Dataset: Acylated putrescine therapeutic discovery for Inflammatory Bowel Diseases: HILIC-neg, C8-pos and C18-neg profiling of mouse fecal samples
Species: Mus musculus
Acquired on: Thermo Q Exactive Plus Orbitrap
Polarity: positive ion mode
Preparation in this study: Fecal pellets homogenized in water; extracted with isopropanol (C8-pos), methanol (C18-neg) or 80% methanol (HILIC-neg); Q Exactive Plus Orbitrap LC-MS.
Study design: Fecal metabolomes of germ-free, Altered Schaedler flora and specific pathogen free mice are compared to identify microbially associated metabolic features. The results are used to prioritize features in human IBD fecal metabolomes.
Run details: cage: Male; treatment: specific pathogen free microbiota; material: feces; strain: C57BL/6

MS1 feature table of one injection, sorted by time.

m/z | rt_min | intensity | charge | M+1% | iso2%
727.579 | 11.94 | 3.6e5 | 1 | 48 | -
855.741 | 11.99 | 1.4e6 | 1 | 61 | -
701.563 | 11.99 | 5.9e5 | 1 | 57 | 18
864.802 | 11.99 | 3.7e5 | 1 | 67 | -
642.619 | 11.99 | 3.6e5 | 1 | 48 | -
932.776 | 12.00 | 6.0e5 | 1 | 36 | 11
647.574 | 12.01 | 5.0e5 | 1 | 56 | 17
931.773 | 12.02 | 9.3e5 | - | - | -
852.794 | 12.02 | 1.1e6 | 1 | 53 | 23
857.750 | 12.02 | 4.6e5 | 1 | 55 | 23
838.786 | 12.04 | 4.6e5 | - | - | -
817.708 | 12.04 | 4.1e5 | 1 | 58 | 20
890.817 | 12.07 | 1.3e6 | 1 | 64 | 22
897.731 | 12.07 | 6.9e5 | - | - | -
898.734 | 12.08 | 4.1e5 | 1 | 47 | -
673.589 | 12.09 | 1.7e6 | 1 | 48 | 13
768.723 | 12.11 | 5.2e5 | - | - | -
662.681 | 12.12 | 5.7e5 | 1 | 57 | -
734.680 | 12.14 | 1.1e6 | 1 | 55 | 15
870.712 | 12.14 | 5.5e5 | 1 | 73 | 27
1054.296 | 12.15 | 5.4e5 | 1 | 101 | 94
854.811 | 12.15 | 4.6e5 | 1 | 64 | -
677.623 | 12.16 | 4.3e5 | 1 | 53 | -
916.832 | 12.17 | 7.8e5 | - | - | -
385.383 | 12.17 | 5.7e5 | - | - | -
923.746 | 12.17 | 3.8e5 | 1 | 70 | 36
687.605 | 12.17 | 2.1e6 | 1 | 52 | -
715.579 | 12.17 | 1.0e6 | 1 | 52 | -
665.623 | 12.17 | 5.0e5 | 1 | 51 | -
761.575 | 12.18 | 4.4e5 | 1 | 56 | 15
917.836 | 12.18 | 5.6e5 | - | - | -
661.590 | 12.20 | 5.0e5 | 1 | 50 | 13
656.634 | 12.20 | 3.6e5 | 1 | 44 | -
948.781 | 12.21 | 4.0e5 | 1 | 88 | 30
713.621 | 12.24 | 1.1e6 | 1 | 51 | -
852.802 | 12.24 | 8.4e5 | 1 | 55 | -
928.833 | 12.25 | 1.8e6 | 1 | 67 | 22
933.789 | 12.25 | 9.2e5 | 1 | 60 | 20
431.352 | 12.31 | 1.0e6 | 1 | 32 | 5
831.723 | 12.31 | 2.0e6 | 1 | 61 | 20
853.704 | 12.31 | 1.4e6 | 1 | 57 | 17
878.817 | 12.31 | 1.3e6 | 1 | 62 | 19
883.773 | 12.31 | 6.0e5 | 1 | 59 | 19
545.509 | 12.31 | 3.9e5 | 1 | 41 | 13
842.775 | 12.33 | 9.3e5 | 1 | 66 | 23
847.730 | 12.33 | 6.8e5 | 1 | 64 | -
717.595 | 12.37 | 6.1e5 | 1 | 58 | 18
710.681 | 12.38 | 1.8e6 | 1 | 50 | 14
399.399 | 12.38 | 1.1e6 | 1 | 37 | 6
679.639 | 12.38 | 8.8e5 | 1 | 57 | 16
281.247 | 12.38 | 3.7e5 | 1 | 22 | -
263.237 | 12.38 | 3.6e5 | - | - | -
675.605 | 12.39 | 1.8e6 | 1 | 46 | 13
670.650 | 12.39 | 1.2e6 | 1 | 46 | 13
909.788 | 12.41 | 1.0e6 | - | - | -
910.792 | 12.43 | 6.6e5 | - | - | -
727.637 | 12.46 | 8.4e5 | 1 | 56 | 16
722.681 | 12.46 | 7.3e5 | 1 | 58 | 15
385.383 | 12.50 | 3.8e5 | - | - | -
684.666 | 12.51 | 6.5e5 | 1 | 52 | 11
930.849 | 12.51 | 9.9e5 | 1 | 71 | 24
935.804 | 12.51 | 4.6e5 | 1 | 69 | 24
689.621 | 12.52 | 7.0e5 | 1 | 52 | -
880.833 | 12.60 | 5.2e5 | 1 | 54 | 20
844.790 | 12.60 | 4.9e5 | - | - | -
849.746 | 12.60 | 4.5e5 | - | - | -
677.621 | 12.62 | 5.1e5 | 1 | 45 | 14
925.814 | 12.65 | 5.0e5 | 1 | 69 | 21
920.859 | 12.66 | 8.4e5 | 1 | 70 | 28
698.681 | 12.71 | 1.5e6 | 1 | 50 | -
399.399 | 12.71 | 7.1e5 | 1 | 37 | -
712.697 | 12.71 | 3.8e5 | 1 | 49 | -
703.637 | 12.72 | 1.8e6 | 1 | 55 | 15
932.864 | 12.78 | 4.1e5 | 1 | 66 | 26
922.874 | 12.81 | 9.9e5 | 1 | 72 | 24
927.830 | 12.82 | 5.7e5 | 1 | 73 | 26
397.383 | 12.84 | 6.1e5 | 1 | 30 | -
744.759 | 13.01 | 5.2e5 | 1 | 54 | 14
409.383 | 13.01 | 3.8e5 | - | - | -
408.309 | 13.11 | 7.1e5 | - | - | -
278.245 | 13.13 | 4.3e5 | - | - | -
370.387 | 13.22 | 4.7e5 | - | - | -
296.219 | 13.23 | 1.4e6 | - | - | -
910.838 | 13.25 | 5.7e5 | - | - | -
915.793 | 13.25 | 3.9e5 | - | - | -
911.841 | 13.27 | 3.8e5 | 1 | 43 | -
316.321 | 13.30 | 1.2e6 | - | - | -
306.277 | 13.31 | 7.1e5 | - | - | -
361.327 | 13.34 | 7.3e5 | - | - | -
988.921 | 13.36 | 1.3e6 | 1 | 75 | 33
993.876 | 13.36 | 9.5e5 | 1 | 78 | -
746.775 | 13.41 | 4.8e5 | 1 | 51 | 16
237.075 | 13.44 | 1.1e6 | - | - | -
772.790 | 13.48 | 6.6e5 | 1 | 59 | 17
418.880 | 13.48 | 4.8e5 | - | - | -
350.892 | 13.52 | 7.9e5 | - | - | -
369.384 | 13.53 | 1.7e6 | - | - | -
990.937 | 13.55 | 1.6e6 | 1 | 84 | 29
995.892 | 13.55 | 1.1e6 | 1 | 81 | 31
289.293 | 13.55 | 7.4e5 | - | - | -
409.383 | 13.55 | 6.4e5 | - | - | -
246.944 | 13.55 | 5.7e5 | - | - | -
417.369 | 13.55 | 4.9e5 | - | - | -
258.206 | 13.58 | 8.3e5 | - | - | -
243.215 | 13.62 | 9.1e5 | - | - | -
298.042 | 13.62 | 5.6e5 | - | - | -
238.067 | 13.62 | 5.2e5 | - | - | -
326.931 | 13.64 | 3.9e5 | - | - | -
288.922 | 13.65 | 1.1e6 | - | - | -
220.934 | 13.66 | 8.5e5 | - | - | -
412.863 | 13.66 | 3.5e5 | - | - | -
282.905 | 13.66 | 1.5e6 | 1 | 6 | -
344.875 | 13.66 | 3.6e5 | - | - | -
222.994 | 13.82 | 5.2e5 | - | - | -
266.173 | 14.14 | 4.2e5 | - | - | -
409.383 | 14.14 | 6.4e5 | 1 | 36 | -
1056.983 | 14.30 | 1.7e6 | 1 | 85 | 36
1061.938 | 14.36 | 3.6e5 | 1 | 80 | 36
228.933 | 14.40 | 4.4e5 | 1 | 5 | -
282.905 | 14.40 | 4.3e5 | 1 | 7 | -
